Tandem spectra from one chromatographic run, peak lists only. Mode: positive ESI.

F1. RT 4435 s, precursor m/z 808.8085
#Ion m/z | RelativeIntensity
184.070 | 406
367.363 | 275
368.417 | 314
395.431 | 227
409.413 | 113
423.382 | 825
424.437 | 999
437.472 | 139
441.244 | 111
451.502 | 615
452.427 | 841
465.484 | 141
466.517 | 109
479.552 | 153
480.477 | 526
494.507 | 127
508.365 | 130
522.795 | 109
711.647 | 134
750.644 | 363
751.633 | 120
792.977 | 112

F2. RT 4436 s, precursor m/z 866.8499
#Ion m/z | RelativeIntensity
358.439 | 149
562.523 | 187
681.555 | 420
683.509 | 999
684.516 | 326
698.791 | 228
753.710 | 160
756.532 | 151
769.925 | 287
781.561 | 209
782.744 | 295
790.863 | 193
793.784 | 257
806.744 | 262
807.583 | 357
808.789 | 343
809.805 | 179
824.549 | 146
839.796 | 416
844.030 | 158
848.155 | 500
848.982 | 297

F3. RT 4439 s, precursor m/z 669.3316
#Ion m/z | RelativeIntensity
235.287 | 205
264.223 | 117
311.368 | 391
337.257 | 192
373.020 | 126
377.340 | 166
386.363 | 268
408.008 | 184
417.092 | 217
481.357 | 278
539.556 | 171
540.615 | 254
561.482 | 168
608.709 | 287
613.306 | 123
641.576 | 313
646.868 | 124
650.988 | 511
651.720 | 999
652.443 | 310
653.098 | 156
655.149 | 313

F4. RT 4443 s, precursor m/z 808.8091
#Ion m/z | RelativeIntensity
184.070 | 450
193.070 | 106
311.301 | 167
323.350 | 165
325.306 | 343
339.328 | 379
395.380 | 466
423.494 | 552
437.433 | 85
451.477 | 999
465.512 | 147
479.529 | 566
494.379 | 92
507.546 | 473
535.531 | 332
628.789 | 185
683.603 | 98
694.546 | 95
715.445 | 84
748.994 | 92
749.772 | 168
750.799 | 107

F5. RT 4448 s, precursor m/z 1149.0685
#Ion m/z | RelativeIntensity
540.438 | 409
622.633 | 180
658.730 | 121
685.529 | 142
735.791 | 393
847.796 | 152
893.716 | 269
895.646 | 312
923.132 | 157
923.971 | 238
939.507 | 188
977.678 | 371
987.967 | 502
1011.147 | 270
1023.730 | 294
1035.448 | 147
1087.326 | 314
1106.500 | 229
1114.127 | 614
1119.049 | 300
1130.662 | 999
1132.107 | 484

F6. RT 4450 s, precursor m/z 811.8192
#Ion m/z | RelativeIntensity
184.064 | 999
185.017 | 170
264.310 | 55
426.397 | 35
480.552 | 30
545.311 | 30
552.543 | 38
628.493 | 55
630.702 | 171
631.767 | 727
633.733 | 36
649.748 | 213
696.057 | 28
700.026 | 52
713.587 | 66
727.971 | 32
751.429 | 80
752.617 | 467
775.133 | 48
779.385 | 32
793.747 | 170
794.600 | 340

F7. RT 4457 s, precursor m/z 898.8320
#Ion m/z | RelativeIntensity
423.382 | 550
450.833 | 136
451.495 | 999
457.368 | 389
479.420 | 396
485.430 | 835
511.561 | 152
513.463 | 795
541.642 | 176
569.585 | 104
577.590 | 247
599.602 | 131
614.455 | 185
753.715 | 158
756.804 | 115
757.450 | 408
838.709 | 141
856.804 | 128
863.219 | 159
880.050 | 207
881.066 | 527
881.936 | 278

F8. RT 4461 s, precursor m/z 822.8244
#Ion m/z | RelativeIntensity
353.352 | 755
354.398 | 543
367.427 | 313
381.398 | 672
382.327 | 421
395.488 | 183
409.416 | 388
423.454 | 158
424.442 | 224
437.422 | 150
438.462 | 194
452.537 | 400
466.468 | 347
479.478 | 716
480.510 | 999
493.657 | 345
494.604 | 478
507.523 | 640
508.595 | 983
521.648 | 165
535.577 | 161
536.601 | 165

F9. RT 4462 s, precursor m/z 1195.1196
#Ion m/z | RelativeIntensity
243.002 | 96
283.151 | 132
477.393 | 132
557.677 | 162
558.587 | 139
673.525 | 94
733.565 | 98
774.266 | 123
849.798 | 244
921.819 | 192
993.100 | 156
1028.207 | 186
1062.961 | 105
1070.149 | 93
1094.865 | 239
1103.329 | 268
1135.389 | 137
1149.303 | 184
1151.132 | 245
1177.514 | 999
1178.411 | 611
1185.683 | 273

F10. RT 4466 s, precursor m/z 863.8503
#Ion m/z | RelativeIntensity
206.045 | 333
253.052 | 263
261.226 | 428
297.283 | 254
324.248 | 358
367.253 | 319
397.280 | 304
401.204 | 519
417.408 | 434
464.714 | 253
535.448 | 380
544.436 | 346
559.597 | 410
633.414 | 306
663.860 | 442
776.600 | 795
777.601 | 308
789.361 | 334
803.525 | 999
824.023 | 330
829.187 | 265
847.074 | 885

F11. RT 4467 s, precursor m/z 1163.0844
#Ion m/z | RelativeIntensity
395.287 | 144
465.677 | 150
507.522 | 263
535.357 | 85
670.420 | 339
736.976 | 77
847.794 | 142
932.062 | 251
981.223 | 210
1059.891 | 159
1075.054 | 124
1089.079 | 243
1103.505 | 229
1105.687 | 89
1107.137 | 136
1111.567 | 102
1114.528 | 207
1118.194 | 191
1123.652 | 254
1144.439 | 129
1145.164 | 999
1147.268 | 252

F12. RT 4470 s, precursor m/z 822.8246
#Ion m/z | RelativeIntensity
183.905 | 308
297.231 | 220
313.368 | 112
339.367 | 214
363.215 | 148
367.713 | 263
401.200 | 209
423.695 | 153
437.801 | 198
451.496 | 555
479.430 | 732
507.510 | 999
509.250 | 359
535.600 | 467
681.563 | 221
704.492 | 195
707.035 | 125
766.714 | 127
773.941 | 232
778.517 | 153
780.696 | 177
804.636 | 275

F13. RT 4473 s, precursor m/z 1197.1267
#Ion m/z | RelativeIntensity
562.684 | 109
661.136 | 75
675.367 | 74
815.883 | 127
875.731 | 246
877.967 | 101
892.970 | 68
895.845 | 91
923.666 | 83
939.957 | 78
977.474 | 77
1037.058 | 87
1056.073 | 77
1068.143 | 103
1139.404 | 97
1149.301 | 106
1152.992 | 96
1161.141 | 168
1167.413 | 80
1179.160 | 271
1180.158 | 999
1188.512 | 102

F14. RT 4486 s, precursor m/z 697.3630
#Ion m/z | RelativeIntensity
151.120 | 32
179.221 | 43
305.343 | 149
311.303 | 157
312.341 | 35
322.248 | 29
323.260 | 999
339.918 | 182
355.350 | 28
464.465 | 25
548.858 | 42
567.384 | 45
571.526 | 28
577.625 | 79
584.560 | 29
598.805 | 41
599.555 | 204
637.409 | 27
641.409 | 28
669.760 | 44
678.859 | 230
680.243 | 861

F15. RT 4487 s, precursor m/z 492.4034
#Ion m/z | RelativeIntensity
138.059 | 22
270.294 | 23
289.297 | 25
307.243 | 27
392.920 | 35
404.068 | 21
432.433 | 63
434.324 | 74
446.433 | 41
447.349 | 999
448.370 | 25
456.407 | 72
457.169 | 31
474.404 | 320
475.379 | 171
483.348 | 27
492.402 | 170

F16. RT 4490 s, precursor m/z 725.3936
#Ion m/z | RelativeIntensity
163.962 | 56
189.014 | 56
333.384 | 367
340.001 | 428
350.726 | 126
351.376 | 999
361.269 | 87
362.354 | 122
364.205 | 795
365.289 | 588
609.369 | 64
627.486 | 942
649.288 | 63
651.507 | 84
665.526 | 81
667.184 | 55
681.664 | 165
682.559 | 69
689.443 | 62
706.478 | 509
707.526 | 530
708.354 | 925

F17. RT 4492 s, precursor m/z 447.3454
#Ion m/z | RelativeIntensity
85.077 | 112
99.112 | 85
141.073 | 584
148.939 | 70
289.097 | 999
307.147 | 230
429.417 | 75

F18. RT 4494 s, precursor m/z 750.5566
#Ion m/z | RelativeIntensity
361.280 | 151
364.288 | 313
365.327 | 320
366.237 | 122
385.324 | 49
386.454 | 136
387.301 | 211
390.266 | 999
551.481 | 39
609.578 | 928
632.756 | 51
651.834 | 42
653.580 | 36
690.553 | 89
705.421 | 70
707.637 | 73
714.849 | 61
723.152 | 37
726.014 | 34
732.001 | 66
732.759 | 309
733.696 | 44

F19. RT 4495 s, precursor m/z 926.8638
#Ion m/z | RelativeIntensity
423.449 | 338
437.663 | 150
457.484 | 417
485.465 | 999
506.731 | 109
507.590 | 581
513.576 | 944
527.621 | 175
541.497 | 853
555.611 | 99
569.652 | 109
579.603 | 179
597.648 | 91
605.726 | 304
775.708 | 106
812.966 | 82
841.633 | 285
887.226 | 79
908.076 | 263
909.072 | 724
909.732 | 185
917.777 | 99

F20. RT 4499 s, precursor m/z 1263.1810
#Ion m/z | RelativeIntensity
363.427 | 44
415.477 | 38
424.487 | 35
465.461 | 53
477.542 | 49
484.440 | 50
552.470 | 42
562.785 | 36
657.676 | 50
687.850 | 42
822.921 | 37
824.903 | 73
955.087 | 72
1023.173 | 36
1028.915 | 46
1079.165 | 56
1123.150 | 46
1151.207 | 41
1204.250 | 45
1246.181 | 103
1247.177 | 999
1247.996 | 49

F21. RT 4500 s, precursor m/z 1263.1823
#Ion m/z | RelativeIntensity
322.266 | 157
429.484 | 198
514.619 | 230
610.508 | 150
775.440 | 161
789.768 | 341
955.063 | 195
958.198 | 372
1050.404 | 133
1127.978 | 144
1164.151 | 193
1188.147 | 140
1203.214 | 203
1217.218 | 308
1217.906 | 245
1218.618 | 153
1229.217 | 333
1230.414 | 238
1238.328 | 359
1244.323 | 999
1245.392 | 312
1246.356 | 331

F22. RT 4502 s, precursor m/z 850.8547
#Ion m/z | RelativeIntensity
326.371 | 164
353.416 | 513
354.373 | 204
381.393 | 337
382.345 | 435
410.491 | 209
423.381 | 174
466.553 | 156
479.484 | 221
480.569 | 620
494.540 | 262
507.562 | 708
508.591 | 999
521.892 | 170
522.647 | 362
535.597 | 479
536.577 | 688
551.453 | 159
552.558 | 196
578.571 | 371
833.793 | 248
834.630 | 436

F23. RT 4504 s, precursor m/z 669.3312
#Ion m/z | RelativeIntensity
277.243 | 64
283.287 | 193
295.251 | 999
311.326 | 80
340.017 | 260
413.282 | 54
417.194 | 35
554.863 | 36
557.478 | 43
566.663 | 49
581.401 | 38
584.623 | 37
595.544 | 106
609.239 | 47
611.376 | 121
630.058 | 40
632.717 | 42
633.404 | 37
641.983 | 39
650.635 | 193
651.590 | 332
652.375 | 823

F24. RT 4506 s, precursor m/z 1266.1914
#Ion m/z | RelativeIntensity
260.281 | 162
274.182 | 113
465.445 | 151
546.801 | 118
753.854 | 125
754.698 | 132
775.458 | 351
805.757 | 115
807.814 | 115
823.704 | 231
833.885 | 138
927.309 | 175
959.948 | 133
990.130 | 129
1059.951 | 139
1093.290 | 128
1179.311 | 344
1193.350 | 281
1221.127 | 254
1223.711 | 121
1248.400 | 390
1249.295 | 999

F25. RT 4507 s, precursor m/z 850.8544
#Ion m/z | RelativeIntensity
165.929 | 871
340.929 | 804
372.655 | 859
645.340 | 999
661.015 | 875
754.383 | 790
806.995 | 874

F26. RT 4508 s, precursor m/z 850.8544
#Ion m/z | RelativeIntensity
308.210 | 137
353.381 | 239
381.384 | 141
451.495 | 104
465.292 | 70
507.488 | 543
513.603 | 63
535.600 | 600
551.522 | 434
563.641 | 76
577.606 | 999
588.391 | 69
645.670 | 98
670.782 | 88
686.621 | 77
709.468 | 84
732.363 | 96
792.790 | 146
808.449 | 110
825.863 | 122
832.795 | 652
833.769 | 659

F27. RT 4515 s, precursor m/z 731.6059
#Ion m/z | RelativeIntensity
183.990 | 999
339.363 | 29
340.312 | 35
367.322 | 23
392.264 | 188
393.278 | 124
590.598 | 32
671.280 | 26
713.569 | 327
714.577 | 50

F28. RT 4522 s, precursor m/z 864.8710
#Ion m/z | RelativeIntensity
313.373 | 174
368.394 | 702
381.302 | 185
395.449 | 875
396.410 | 386
423.464 | 494
451.432 | 267
479.519 | 395
493.728 | 146
494.534 | 149
507.597 | 999
508.603 | 969
522.736 | 148
535.610 | 385
536.558 | 807
549.717 | 239
683.494 | 834
762.604 | 159
783.648 | 464
847.873 | 727
848.862 | 234
849.565 | 196

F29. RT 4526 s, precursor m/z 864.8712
#Ion m/z | RelativeIntensity
309.311 | 170
367.304 | 223
381.394 | 135
395.353 | 264
423.372 | 209
451.848 | 77
479.551 | 236
493.595 | 116
521.760 | 119
534.886 | 126
535.691 | 627
549.834 | 113
563.665 | 87
679.636 | 162
782.614 | 191
804.038 | 132
804.734 | 83
825.941 | 74
846.679 | 127
848.054 | 115
851.539 | 112
864.869 | 999

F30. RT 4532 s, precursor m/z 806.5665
#Ion m/z | RelativeIntensity
183.973 | 999
390.436 | 34
550.582 | 31
574.879 | 26
623.498 | 45
628.924 | 23
665.656 | 36
719.856 | 30
747.614 | 190
770.656 | 25
788.810 | 104
789.642 | 137

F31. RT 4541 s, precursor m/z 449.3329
#Ion m/z | RelativeIntensity
142.166 | 145
159.174 | 60
249.101 | 44
269.122 | 59
277.168 | 81
289.249 | 208
290.079 | 301
291.061 | 202
295.245 | 55
308.152 | 104
311.325 | 49
331.410 | 71
347.226 | 116
348.353 | 79
389.190 | 91
390.323 | 46
391.290 | 63
393.197 | 78
403.376 | 123
413.333 | 49
431.297 | 999
432.385 | 160

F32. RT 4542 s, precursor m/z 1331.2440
#Ion m/z | RelativeIntensity
285.344 | 33
328.378 | 38
463.393 | 48
478.564 | 31
483.481 | 36
546.682 | 82
550.700 | 41
681.721 | 44
749.265 | 35
832.922 | 45
1029.077 | 38
1036.876 | 29
1041.052 | 38
1097.311 | 30
1122.958 | 29
1151.207 | 32
1158.339 | 33
1165.041 | 38
1177.207 | 39
1233.131 | 31
1313.419 | 57
1315.229 | 999

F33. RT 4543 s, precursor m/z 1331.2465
#Ion m/z | RelativeIntensity
327.288 | 59
367.454 | 189
467.541 | 254
721.894 | 509
733.902 | 605
833.970 | 407
999.904 | 292
1026.077 | 500
1047.817 | 232
1090.241 | 343
1107.921 | 139
1158.253 | 572
1213.262 | 109
1272.517 | 297
1281.095 | 203
1283.479 | 235
1284.621 | 418
1287.165 | 464
1295.203 | 451
1313.173 | 541
1314.007 | 999

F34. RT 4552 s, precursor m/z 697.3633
#Ion m/z | RelativeIntensity
197.145 | 27
305.357 | 157
311.297 | 173
312.376 | 28
323.305 | 999
339.859 | 240
403.259 | 30
567.590 | 49
573.533 | 25
577.642 | 51
589.547 | 26
599.523 | 381
605.409 | 40
609.444 | 34
637.358 | 29
639.641 | 57
641.332 | 42
652.685 | 49
670.934 | 34
678.784 | 176
679.583 | 239
680.373 | 761

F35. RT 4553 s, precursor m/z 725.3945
#Ion m/z | RelativeIntensity
311.299 | 72
333.348 | 243
340.073 | 149
351.376 | 999
361.242 | 196
362.239 | 158
364.262 | 462
365.245 | 372
366.173 | 64
547.814 | 74
584.472 | 65
626.609 | 105
627.640 | 453
666.607 | 103
680.886 | 77
681.592 | 147
682.561 | 130
685.273 | 73
706.644 | 255
707.572 | 364
708.329 | 357
719.741 | 106

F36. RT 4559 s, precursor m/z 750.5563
#Ion m/z | RelativeIntensity
184.002 | 60
361.255 | 218
364.218 | 514
365.329 | 308
366.277 | 151
385.334 | 65
386.336 | 111
387.282 | 120
390.241 | 999
561.690 | 28
609.524 | 857
652.572 | 89
678.578 | 30
688.916 | 52
690.433 | 36
692.691 | 42
706.468 | 34
707.531 | 71
722.591 | 24
731.641 | 35
732.593 | 424
733.572 | 161

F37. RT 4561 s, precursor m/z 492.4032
#Ion m/z | RelativeIntensity
222.155 | 20
432.307 | 93
433.428 | 24
441.286 | 26
447.323 | 999
448.241 | 21
456.447 | 23
457.266 | 54
474.351 | 259
475.335 | 129
483.840 | 62
484.508 | 24

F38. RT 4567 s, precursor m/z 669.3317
#Ion m/z | RelativeIntensity
181.094 | 22
277.280 | 90
283.214 | 116
284.300 | 36
295.235 | 553
311.291 | 102
312.302 | 66
339.997 | 286
386.361 | 23
453.351 | 24
459.360 | 22
483.585 | 22
507.388 | 24
535.090 | 26
598.849 | 38
609.242 | 55
611.441 | 48
612.925 | 22
625.547 | 50
650.502 | 78
652.084 | 999
652.846 | 42

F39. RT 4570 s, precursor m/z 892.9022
#Ion m/z | RelativeIntensity
395.293 | 286
479.518 | 256
507.505 | 596
521.652 | 191
535.547 | 999
563.646 | 378
591.687 | 212
709.697 | 176
745.919 | 158
768.497 | 335
789.721 | 142
807.782 | 189
808.579 | 369
810.522 | 132
832.577 | 399
833.647 | 287
836.707 | 173
866.018 | 235
869.133 | 129
874.749 | 252
875.701 | 663
884.035 | 323

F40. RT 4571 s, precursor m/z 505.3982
#Ion m/z | RelativeIntensity
207.182 | 65
273.136 | 42
281.266 | 54
283.157 | 68
353.199 | 49
393.304 | 55
403.415 | 71
417.362 | 133
431.283 | 61
445.314 | 226
446.245 | 52
447.195 | 75
469.302 | 75
470.459 | 63
471.387 | 69
473.278 | 46
478.007 | 76
487.450 | 999
488.304 | 225
489.192 | 60
496.937 | 84
503.454 | 80

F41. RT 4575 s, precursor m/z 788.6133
#Ion m/z | RelativeIntensity
184.001 | 999
647.592 | 95
745.543 | 91
770.757 | 34
771.639 | 27

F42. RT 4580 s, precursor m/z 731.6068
#Ion m/z | RelativeIntensity
184.006 | 999
339.411 | 29
340.284 | 25
364.381 | 20
365.291 | 56
392.264 | 92
393.341 | 120
633.651 | 45
671.801 | 22
713.662 | 426
714.561 | 33

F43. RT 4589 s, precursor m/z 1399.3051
#Ion m/z | RelativeIntensity
345.025 | 143
609.456 | 544
1146.793 | 387
1232.307 | 435
1264.282 | 130
1286.410 | 640
1315.582 | 423
1326.601 | 248
1340.475 | 266
1343.381 | 999
1344.387 | 390
1373.543 | 301
1380.809 | 607
1381.707 | 375
1384.164 | 68

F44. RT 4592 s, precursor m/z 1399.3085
#Ion m/z | RelativeIntensity
408.453 | 30
449.448 | 32
560.638 | 34
614.612 | 40
750.775 | 49
832.906 | 31
833.885 | 35
886.910 | 37
920.111 | 44
986.458 | 36
1042.360 | 32
1093.226 | 31
1124.263 | 34
1228.257 | 46
1234.208 | 55
1343.288 | 49
1344.423 | 52
1353.912 | 38
1382.548 | 65
1383.389 | 429
1384.401 | 999
1385.274 | 81

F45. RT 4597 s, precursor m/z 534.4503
#Ion m/z | RelativeIntensity
132.109 | 53
222.247 | 54
250.200 | 75
389.367 | 50
394.348 | 56
416.011 | 117
437.500 | 93
439.304 | 55
457.289 | 66
461.192 | 58
462.386 | 47
473.656 | 109
474.349 | 315
475.243 | 173
476.389 | 120
489.286 | 81
490.587 | 56
499.504 | 224
506.769 | 136
516.411 | 999
517.349 | 721
526.512 | 63

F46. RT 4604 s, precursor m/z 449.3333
#Ion m/z | RelativeIntensity
141.169 | 159
221.210 | 44
283.355 | 47
289.187 | 119
290.253 | 209
291.173 | 115
293.106 | 73
308.211 | 133
309.113 | 134
335.198 | 45
361.328 | 69
365.229 | 68
388.270 | 68
389.249 | 113
391.328 | 105
393.315 | 74
407.480 | 58
431.355 | 999
432.374 | 225
433.361 | 85
440.270 | 76
440.886 | 53

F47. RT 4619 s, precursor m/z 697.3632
#Ion m/z | RelativeIntensity
181.093 | 27
207.171 | 51
311.234 | 233
312.269 | 72
322.723 | 31
323.362 | 999
339.927 | 221
399.266 | 30
471.438 | 30
573.436 | 48
577.514 | 109
583.951 | 29
599.531 | 728
622.816 | 26
636.541 | 35
637.387 | 45
641.400 | 50
662.239 | 52
678.919 | 152
680.099 | 632
680.798 | 89
688.006 | 38

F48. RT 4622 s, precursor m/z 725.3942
#Ion m/z | RelativeIntensity
267.224 | 55
269.241 | 70
333.337 | 242
339.930 | 111
351.369 | 942
361.366 | 249
362.303 | 198
364.261 | 703
365.322 | 468
441.255 | 87
570.514 | 57
601.616 | 90
603.316 | 52
626.362 | 74
627.518 | 999
664.888 | 74
681.459 | 178
682.485 | 278
698.227 | 68
706.772 | 216
707.626 | 393
708.290 | 488

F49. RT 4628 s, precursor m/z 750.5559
#Ion m/z | RelativeIntensity
292.272 | 26
361.261 | 224
364.230 | 399
365.298 | 314
366.271 | 130
385.361 | 73
386.264 | 142
387.314 | 164
390.244 | 968
392.308 | 23
609.519 | 999
651.446 | 30
652.542 | 77
690.441 | 48
692.629 | 28
705.437 | 35
706.121 | 25
707.590 | 208
713.463 | 29
731.933 | 123
732.673 | 339
733.679 | 34

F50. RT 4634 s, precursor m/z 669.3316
#Ion m/z | RelativeIntensity
277.281 | 83
295.311 | 522
312.316 | 135
313.382 | 139
340.134 | 125
358.265 | 46
413.232 | 63
458.439 | 52
524.729 | 56
550.798 | 121
571.725 | 57
579.520 | 54
591.685 | 46
595.355 | 49
601.470 | 68
609.151 | 52
610.840 | 170
642.632 | 78
650.584 | 471
652.091 | 999
659.255 | 70
660.518 | 125

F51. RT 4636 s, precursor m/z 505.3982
#Ion m/z | RelativeIntensity
237.277 | 51
251.082 | 52
267.171 | 63
279.237 | 45
283.047 | 47
285.182 | 49
291.339 | 58
333.337 | 56
335.078 | 41
364.354 | 50
385.329 | 70
429.410 | 60
431.315 | 58
444.373 | 51
445.402 | 214
447.394 | 102
462.878 | 96
478.353 | 202
487.540 | 999
488.484 | 184
496.820 | 161
497.558 | 43

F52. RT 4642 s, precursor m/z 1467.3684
#Ion m/z | RelativeIntensity
409.172 | 74
509.697 | 80
529.565 | 77
545.737 | 69
654.659 | 74
656.637 | 106
762.890 | 90
818.123 | 132
833.372 | 88
877.122 | 71
893.486 | 137
940.953 | 68
954.977 | 86
1094.982 | 90
1122.938 | 74
1165.201 | 69
1227.266 | 136
1233.185 | 71
1295.392 | 98
1438.304 | 85
1450.212 | 141
1451.412 | 999

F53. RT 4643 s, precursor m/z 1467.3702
#Ion m/z | RelativeIntensity
317.359 | 396
359.440 | 977
463.931 | 396
475.562 | 461
627.503 | 584
679.949 | 490
960.035 | 587
1104.005 | 453
1129.371 | 278
1187.084 | 200
1340.484 | 292
1396.139 | 532
1403.129 | 668
1404.455 | 581
1406.942 | 879
1408.668 | 694
1409.333 | 210
1411.830 | 510
1414.777 | 999
1415.762 | 673
1420.661 | 443
1450.555 | 711

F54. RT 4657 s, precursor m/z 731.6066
#Ion m/z | RelativeIntensity
183.999 | 999
339.215 | 42
340.324 | 48
364.299 | 59
365.339 | 28
368.367 | 22
392.352 | 123
393.373 | 143
633.573 | 23
671.653 | 37
673.658 | 31
713.598 | 343

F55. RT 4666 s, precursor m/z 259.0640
#Ion m/z | RelativeIntensity
100.881 | 67
121.137 | 95
135.166 | 73
144.170 | 60
156.999 | 139
158.997 | 70
171.115 | 271
175.218 | 202
185.102 | 133
189.227 | 153
197.186 | 72
198.214 | 94
199.106 | 273
203.108 | 391
213.073 | 491
213.980 | 64
215.063 | 83
217.105 | 536
230.197 | 73
231.146 | 304
241.184 | 999
242.157 | 370

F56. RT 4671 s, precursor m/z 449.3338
#Ion m/z | RelativeIntensity
122.939 | 62
225.209 | 52
235.055 | 52
277.145 | 48
289.193 | 68
290.111 | 170
291.182 | 333
308.261 | 46
333.280 | 75
335.386 | 115
361.220 | 52
389.328 | 177
390.131 | 68
393.099 | 51
405.197 | 64
413.300 | 106
417.255 | 88
421.449 | 111
431.341 | 999
432.316 | 209
436.016 | 49
440.275 | 175

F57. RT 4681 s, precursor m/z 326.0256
#Ion m/z | RelativeIntensity
82.929 | 32
136.082 | 30
183.096 | 56
194.123 | 61
206.217 | 33
221.006 | 30
226.049 | 34
238.162 | 46
247.104 | 33
250.050 | 30
252.165 | 71
263.160 | 79
265.017 | 31
265.915 | 999
267.024 | 343
268.126 | 72
280.193 | 56
281.220 | 66
290.244 | 68
307.373 | 90
308.176 | 350
309.175 | 223

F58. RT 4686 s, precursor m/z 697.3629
#Ion m/z | RelativeIntensity
165.174 | 24
305.326 | 85
311.248 | 240
312.281 | 31
323.242 | 315
339.971 | 92
341.329 | 24
433.228 | 20
491.249 | 30
541.937 | 22
543.344 | 20
572.713 | 31
573.592 | 41
577.641 | 92
599.507 | 999
615.285 | 25
653.615 | 25
678.581 | 69
679.387 | 104
680.370 | 321

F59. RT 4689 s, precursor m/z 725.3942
#Ion m/z | RelativeIntensity
287.215 | 51
333.370 | 86
340.012 | 92
351.349 | 303
361.291 | 88
362.313 | 39
364.202 | 436
365.296 | 187
583.616 | 46
584.521 | 41
601.906 | 40
605.650 | 103
626.609 | 71
627.548 | 999
665.485 | 43
666.556 | 62
667.574 | 39
681.529 | 378
682.499 | 196
706.640 | 156
707.554 | 217
708.432 | 200

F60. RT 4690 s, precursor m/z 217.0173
#Ion m/z | RelativeIntensity
115.100 | 126
137.167 | 39
147.008 | 72
155.166 | 450
157.177 | 882
157.963 | 83
161.202 | 88
173.079 | 641
175.056 | 116
198.143 | 44
199.072 | 999
200.065 | 58

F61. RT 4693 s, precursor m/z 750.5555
#Ion m/z | RelativeIntensity
361.264 | 208
364.215 | 364
365.326 | 302
366.364 | 257
385.302 | 55
386.315 | 97
387.314 | 197
390.260 | 925
484.289 | 53
609.601 | 999
627.648 | 104
651.397 | 70
652.703 | 148
669.952 | 57
689.563 | 52
690.502 | 79
691.634 | 93
706.692 | 60
707.560 | 607
731.758 | 114
732.546 | 445
733.519 | 52

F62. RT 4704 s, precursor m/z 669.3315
#Ion m/z | RelativeIntensity
283.224 | 286
284.076 | 56
295.247 | 999
311.289 | 741
312.286 | 102
319.359 | 75
340.047 | 389
383.211 | 93
403.212 | 60
497.405 | 105
521.499 | 84
537.288 | 72
571.573 | 107
609.327 | 273
610.821 | 169
611.561 | 109
613.526 | 95
615.826 | 91
625.517 | 168
650.874 | 290
651.696 | 738
652.384 | 575

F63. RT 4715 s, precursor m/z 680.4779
#Ion m/z | RelativeIntensity
199.164 | 56
296.207 | 69
339.226 | 81
381.222 | 66
385.290 | 79
434.136 | 92
436.192 | 67
539.504 | 78
576.552 | 98
592.499 | 154
595.292 | 148
620.289 | 95
622.301 | 55
623.514 | 69
624.548 | 532
644.887 | 249
647.225 | 73
661.537 | 64
662.536 | 999
663.513 | 357
670.962 | 133
680.470 | 637

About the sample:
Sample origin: Mus musculus
Mass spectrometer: LTQ Orbitrap Velos
This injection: treatment: West Nile virus E218A mutant; extract: MPLEx chloroform/methanol, lipid phase; strain: C57BL/6J; material: brain cortex; method: LC-MS/MS lipidomics, positive mode, C18 150 mm; time: 6 days
Dataset: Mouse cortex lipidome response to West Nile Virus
